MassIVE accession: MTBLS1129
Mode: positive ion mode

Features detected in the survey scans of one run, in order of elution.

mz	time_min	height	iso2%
430.242	2.38	7.8e3	-
375.158	2.38	4.4e3	-
472.909	2.38	2.7e3	-
241.999	2.38	2.5e3	-
644.860	2.38	2.5e3	-
114.091	2.39	9.2e3	-
534.290	2.39	7.6e3	-
450.743	2.39	5.6e3	-
704.295	2.39	3.7e3	-
282.903	2.39	2.9e3	-
258.133	2.39	2.8e3	-
548.628	2.40	5.6e3	-
371.627	2.40	4.2e3	-
400.971	2.40	3.9e3	-
401.219	2.40	3.2e3	-
605.288	2.40	3.1e3	-
173.930	2.41	2.6e3	-
488.728	2.41	6.6e3	-
346.222	2.41	5.2e3	-
505.238	2.41	3.4e3	-
504.990	2.41	3.2e3	-
472.699	2.42	3.6e3	-
315.470	2.42	3.6e3	-
571.735	2.42	3.4e3	-
453.727	2.42	1.4e4	-
513.254	2.42	8.4e3	-
442.559	2.42	5.3e3	-
437.572	2.42	5.2e3	-
281.058	2.42	4.2e3	-
656.351	2.42	3.1e3	-
423.744	2.43	1.4e4	-
464.570	2.43	7.9e3	-
285.691	2.43	3.4e3	-
271.916	2.43	3.2e3	-
283.502	2.43	3.0e3	-
442.717	2.43	2.8e3	-
696.346	2.43	2.6e3	-
530.291	2.43	2.5e3	-
713.369	2.44	5.2e3	-
511.256	2.44	4.1e3	-
